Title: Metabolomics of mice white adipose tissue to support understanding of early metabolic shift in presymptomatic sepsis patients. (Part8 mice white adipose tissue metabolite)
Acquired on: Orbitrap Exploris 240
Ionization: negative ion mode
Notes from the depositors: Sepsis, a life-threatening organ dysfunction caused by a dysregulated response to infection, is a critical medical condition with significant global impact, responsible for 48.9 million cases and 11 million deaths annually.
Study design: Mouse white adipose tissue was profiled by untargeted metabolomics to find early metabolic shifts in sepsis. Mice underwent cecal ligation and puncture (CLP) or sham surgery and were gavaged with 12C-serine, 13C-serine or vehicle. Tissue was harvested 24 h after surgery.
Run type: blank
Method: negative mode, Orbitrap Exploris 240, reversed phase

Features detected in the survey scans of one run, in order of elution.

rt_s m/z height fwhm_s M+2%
507 494.815 3.2e4 11 -
507 206.967 3.0e4 3 -
507 105.017 3.0e4 4 -
507 608.735 2.8e4 7 -
507 209.929 2.6e4 4 -
508 525.808 7.2e4 25 -
508 205.014 7.2e4 62 -
508 216.883 6.0e4 68 -
508 89.941 2.8e4 13 -
508 233.890 2.7e4 3 -
509 462.805 9.0e4 19 -
509 299.234 8.9e4 3 -
509 488.091 5.8e4 3 -
509 165.844 4.4e4 13 -
509 118.993 3.6e4 14 -
509 134.988 3.3e4 5 -
509 208.977 2.7e4 7 -
509 440.886 6.4e4 80 -
509 747.693 5.9e4 24 -
509 556.816 5.6e4 62 -
509 218.952 4.2e4 48 -
509 124.891 4.1e4 55 -
509 276.896 3.5e4 13 -
509 187.873 3.1e4 17 -
510 470.838 8.8e4 80 -
510 312.851 7.8e4 70 -
510 283.856 5.6e4 33 -
510 410.812 4.8e4 39 -
510 406.862 4.0e4 30 -
510 480.774 3.4e4 6 -
510 365.884 3.2e4 25 -
510 206.979 3.0e4 16 -
510 407.879 2.9e4 9 -
511 387.287 6.5e4 3 -
511 327.831 4.9e4 63 -
511 256.868 4.4e4 64 -
511 182.902 3.4e4 16 -
511 309.153 4.4e4 15 -
511 278.890 4.2e4 49 -
511 411.078 4.1e4 3 -
511 744.785 4.0e4 5 -
512 189.932 1.1e5 81 -
512 602.792 9.8e4 53 -
512 176.949 4.5e4 13 -
512 294.880 4.1e4 72 -
512 237.873 3.7e4 30 -
512 159.008 3.7e4 17 -
512 217.859 3.1e4 6 -
513 242.887 1.1e5 60 -
513 175.910 4.9e4 61 -
513 172.909 4.4e4 64 -
513 136.984 4.2e4 42 -
513 477.779 3.5e4 16 -
513 218.868 3.3e4 7 -
513 348.839 3.0e4 13 -
513 324.881 6.3e4 16 -
513 604.793 5.3e4 46 -
513 227.901 4.9e4 54 -
513 318.798 4.7e4 51 -
513 498.785 4.0e4 19 -
513 679.705 3.6e4 13 -
513 306.908 3.5e4 16 -
513 187.889 3.2e4 20 -
513 178.949 2.5e4 5 -
514 230.843 9.7e4 51 -
514 125.899 9.0e4 68 -
514 102.933 7.8e4 5 -
514 480.811 3.6e4 36 -
514 418.846 3.0e4 4 -
514 75.009 2.7e4 7 -
514 228.908 8.4e4 64 -
514 162.893 5.8e4 39 -
514 526.851 4.9e4 60 -
514 157.863 3.7e4 11 -
514 305.870 3.5e4 5 -
514 136.906 3.5e4 69 -
514 251.915 3.4e4 22 -
514 482.810 2.7e4 7 -
515 207.976 7.4e4 51 -
515 443.083 6.5e4 5 -
515 382.130 6.4e4 7 -
515 548.798 5.7e4 45 -
515 486.786 5.4e4 75 -
515 132.923 5.2e4 23 -
515 271.874 4.3e4 28 -
515 647.047 3.8e4 3 -
515 573.789 3.6e4 30 -
515 204.974 3.2e4 7 -
515 146.884 3.1e4 5 -
515 285.853 2.7e4 3 -
516 123.878 1.1e5 64 -
516 433.128 5.9e4 5 -
516 276.874 4.9e4 72 -
516 511.071 4.5e4 8 -
516 83.931 4.3e4 26 -
516 579.058 4.1e4 7 -
516 160.893 3.7e4 28 -
516 495.791 2.5e4 9 -
516 163.897 1.1e5 68 -
516 233.861 1.0e5 64 -
516 134.895 9.9e4 36 -
516 190.934 6.8e4 66 -
516 289.895 4.5e4 16 -
516 312.836 4.4e4 10 -
516 338.874 4.3e4 58 -
516 165.844 4.1e4 11 -
516 458.862 3.6e4 20 -
516 142.929 3.6e4 13 -
516 206.966 3.3e4 7 -
516 230.905 3.2e4 7 -
516 611.717 2.6e4 4 -
517 131.951 1.1e5 65 -
517 176.909 8.6e4 58 -
517 209.923 8.2e4 68 -
517 222.950 7.9e4 70 -
517 233.155 6.8e4 5 -
517 724.703 5.9e4 39 -
517 269.877 5.8e4 50 -
517 207.968 5.4e4 32 -
517 624.707 4.4e4 78 -
517 417.849 4.4e4 12 -
517 474.781 4.1e4 19 -
517 474.192 4.0e4 37 -
517 173.876 3.4e4 14 -
517 177.952 3.0e4 30 -
517 394.818 2.9e4 10 -
517 236.920 2.8e4 8 -
517 130.984 2.7e4 9 -
517 141.868 2.7e4 5 -
517 257.906 2.7e4 3 -
517 328.891 2.5e4 15 -
518 220.896 8.2e4 60 -
518 673.742 4.0e4 14 -
518 160.976 4.0e4 39 -
518 188.888 3.5e4 14 -
518 156.895 3.4e4 10 -
518 114.949 3.0e4 22 -
518 219.951 1.1e5 14 -
518 104.929 5.1e4 63 -
518 766.694 4.6e4 11 -
518 274.960 4.4e4 59 -
518 738.767 4.0e4 11 -
518 133.904 4.0e4 69 -
518 790.696 3.4e4 41 -
518 214.880 3.3e4 16 -
518 342.825 3.3e4 8 -
518 204.897 3.1e4 7 -
518 319.890 2.9e4 6 -
518 180.919 2.9e4 6 -
518 422.153 2.9e4 9 -
518 480.774 2.8e4 10 -
518 318.890 2.6e4 3 -
519 686.752 9.0e4 76 -
519 146.931 7.1e4 32 -
519 302.912 5.8e4 56 -
519 436.132 5.7e4 47 -
519 93.909 5.6e4 47 -
519 162.934 3.6e4 20 -
519 119.033 3.3e4 10 -
519 321.872 3.2e4 9 -
519 330.899 3.0e4 4 -
519 211.925 2.8e4 11 -
519 284.878 2.8e4 12 -
519 337.875 2.7e4 5 -
520 589.762 7.6e4 74 -
520 210.884 7.0e4 38 -
520 353.849 5.8e4 32 -
520 212.882 5.6e4 46 -
520 484.834 5.4e4 60 -
520 295.882 4.8e4 69 -
520 147.942 3.9e4 19 -
520 292.883 3.3e4 9 -
520 494.790 1.1e5 74 -
520 170.910 6.1e4 56 -
520 690.750 3.8e4 8 -
520 535.807 3.1e4 5 -
520 455.787 3.1e4 7 -
520 262.858 3.0e4 22 -
520 539.825 2.7e4 7 -
521 188.933 1.0e5 96 -
521 146.935 6.4e4 56 -
521 556.720 3.3e4 16 -
521 217.859 2.7e4 6 -
522 448.133 9.5e4 3 -
522 458.161 9.2e4 3 -
522 593.795 5.4e4 45 -
522 586.818 5.2e4 66 -
522 672.780 4.6e4 5 -
522 514.894 3.8e4 25 -
522 530.792 3.3e4 7 -
522 233.890 3.3e4 7 -
522 660.824 3.3e4 6 -
522 591.762 2.8e4 5 -
522 630.764 2.7e4 13 -
522 446.161 5.7e4 65 -
522 257.920 4.4e4 42 -
522 608.736 4.2e4 6 -
522 418.846 3.8e4 5 -
522 305.860 3.6e4 9 -
522 488.779 3.4e4 13 -
522 177.952 3.0e4 5 -
522 218.868 2.6e4 5 -
522 271.874 2.5e4 7 -
523 471.837 7.2e4 80 -
523 778.712 3.8e4 12 -
523 497.849 3.8e4 14 -
523 468.816 3.7e4 17 -
523 285.853 3.0e4 6 -
523 554.773 2.7e4 3 -
523 518.830 2.6e4 7 -
524 219.950 9.6e4 5 -
524 484.790 8.2e4 24 -
524 102.933 7.7e4 12 -
524 669.749 5.5e4 71 -
524 238.858 4.6e4 27 -
524 654.805 3.6e4 6 -
524 320.834 3.0e4 4 -
524 310.931 8.1e4 67 -
524 209.919 5.5e4 6 -
524 251.938 4.7e4 59 -
524 297.925 4.1e4 17 -
524 244.884 2.9e4 9 -
524 222.841 2.9e4 5 -
524 483.792 2.7e4 5 -
525 226.900 8.7e4 69 -
525 174.908 7.8e4 58 -
525 362.941 4.8e4 79 -
525 508.874 4.0e4 9 -
525 305.870 3.8e4 6 -
525 184.890 2.9e4 11 -
525 678.796 2.8e4 5 -
525 146.884 2.7e4 6 -
525 355.849 2.5e4 3 -
526 529.802 9.4e4 58 -
526 183.856 8.5e4 22 -
526 241.914 6.7e4 52 -
526 515.823 4.0e4 12 -
526 89.941 3.0e4 4 -
526 236.920 2.7e4 5 -
526 130.984 2.7e4 4 -
526 178.905 4.0e4 5 -
526 101.981 3.6e4 7 -
527 384.161 1.0e5 5 -
527 92.920 7.5e4 61 -
527 308.864 4.9e4 43 -
528 561.174 1.1e5 6 -
528 300.920 1.1e5 8 -
528 761.198 1.0e5 6 -
528 647.133 9.2e4 5 -
528 392.907 8.3e4 9 -
528 677.238 8.1e4 6 -
528 692.204 1.1e5 6 -
528 950.483 1.1e5 3 -
528 611.155 1.1e5 5 -
528 574.144 1.0e5 5 -
528 755.181 1.0e5 5 -
528 555.196 9.8e4 3 -
528 551.197 9.7e4 4 -
528 131.944 9.2e4 6 -
528 562.180 9.1e4 4 -
528 189.940 9.1e4 5 -
528 695.212 9.0e4 6 -
528 615.194 8.4e4 5 -
528 293.178 8.3e4 6 -
528 495.266 7.3e4 5 -
528 141.936 5.9e4 7 -
529 455.312 1.1e5 4 -
529 518.309 1.0e5 3 -
529 175.942 9.6e4 4 -
529 629.220 9.4e4 5 -
529 121.913 9.2e4 7 -
529 944.519 9.0e4 4 -
529 102.933 8.3e4 6 -
529 737.149 6.9e4 3 -
529 159.887 6.7e4 5 -
530 376.891 1.1e5 9 -
530 217.953 1.1e5 7 -
530 569.306 1.0e5 5 -
530 666.227 9.8e4 3 -
530 553.211 8.9e4 4 -
530 146.966 8.7e4 7 -
530 687.193 8.5e4 5 -
530 641.193 7.5e4 3 -
530 727.149 7.5e4 5 -
530 669.161 7.0e4 4 -
530 187.098 6.9e4 7 -
530 574.226 6.9e4 4 -
530 572.147 1.1e5 5 -
530 935.512 8.6e4 4 -
530 118.993 6.1e4 7 -
531 393.250 1.1e5 3 -
531 793.135 9.4e4 6 -
531 540.165 8.8e4 5 -
532 445.149 8.6e4 3 -
532 377.162 1.0e5 3 -
532 519.779 3.2e4 5 -
533 147.935 3.3e4 5 -
534 406.862 3.0e4 4 -
534 507.876 3.4e4 22 -
534 778.711 3.3e4 11 -
534 251.915 3.0e4 5 -
535 362.941 4.5e4 34 -
535 514.894 3.9e4 32 -
535 556.817 3.3e4 6 -
535 305.870 3.1e4 7 -
535 417.849 3.1e4 5 -
536 219.950 9.8e4 5 -
536 201.867 4.8e4 10 -
536 285.853 3.9e4 9 -
536 171.947 3.6e4 8 -
536 165.844 3.6e4 10 -
536 251.938 3.4e4 13 -
536 384.861 5.7e4 34 -
536 318.798 4.4e4 11 -
536 690.750 4.2e4 8 -
536 530.792 3.4e4 7 -
536 541.824 3.4e4 22 -
536 216.870 3.4e4 10 -
536 860.678 3.2e4 10 -
536 535.807 2.9e4 5 -
536 191.946 2.7e4 11 -
536 263.866 2.7e4 3 -
537 544.998 9.5e4 3 -
537 530.025 7.9e4 3 -
537 175.961 4.9e4 10 -
537 600.008 4.2e4 3 -
537 330.899 3.9e4 20 -
537 114.949 3.7e4 32 -
537 464.803 3.1e4 14 -
537 177.952 2.9e4 20 -
537 157.863 2.6e4 5 -
537 219.950 9.9e4 9 -
537 447.144 9.4e4 10 -
537 205.883 4.9e4 9 -
537 173.876 3.5e4 10 -
537 624.707 3.4e4 9 -
537 102.957 2.7e4 4 -
537 488.779 2.5e4 7 -
538 661.062 6.4e4 6 -
538 204.018 5.4e4 24 -
538 238.858 5.2e4 33 -
538 624.755 4.5e4 7 -
538 171.886 4.2e4 11 -
538 214.926 3.0e4 7 -
538 398.887 2.7e4 5 -
538 259.872 2.7e4 11 -
539 457.099 9.7e4 7 -
539 593.075 7.7e4 5 -
539 155.897 5.4e4 60 -
539 237.873 3.8e4 11 -
539 86.947 3.5e4 5 -
539 672.781 3.2e4 9 -
539 790.695 3.0e4 6 -
539 261.900 2.5e4 3 -
539 603.030 2.5e4 3 -
539 396.146 9.6e4 10 -
539 289.895 4.6e4 72 -
539 497.850 3.9e4 10 -
539 498.103 3.8e4 4 -
539 394.818 3.7e4 10 -
539 660.824 3.5e4 11 -
539 305.910 3.3e4 8 -
539 321.872 3.2e4 12 -
539 105.017 2.8e4 9 -
539 187.947 2.7e4 6 -
540 515.131 4.8e4 4 -
540 269.877 4.7e4 11 -
540 181.907 3.6e4 11 -
540 188.888 3.4e4 16 -
540 330.827 2.9e4 5 -
540 260.902 2.9e4 5 -
540 532.788 2.7e4 4 -
541 146.884 3.3e4 4 -
541 793.690 3.1e4 12 -
541 206.966 3.0e4 5 -
541 462.878 8.2e4 10 -
541 271.874 4.2e4 9 -
541 136.906 3.6e4 26 -
541 89.941 3.2e4 5 -
541 118.993 3.0e4 6 -
541 156.895 2.7e4 10 -
541 314.848 2.6e4 11 -
542 274.859 5.1e4 77 -
542 218.952 4.0e4 14 -
542 477.778 3.4e4 6 -
542 147.942 3.4e4 14 -
543 293.179 6.4e4 10 -
543 171.947 5.0e4 69 -
543 136.984 4.8e4 27 -
543 556.817 3.9e4 13 -
543 162.933 3.8e4 10 -
543 673.742 3.8e4 22 -
543 556.720 2.8e4 6 -
543 159.887 2.7e4 11 -
543 519.778 2.6e4 5 -
543 431.107 6.2e4 3 -
543 256.868 3.8e4 14 -
543 251.915 2.9e4 3 -
543 348.839 2.9e4 11 -
544 400.069 8.8e4 3 -
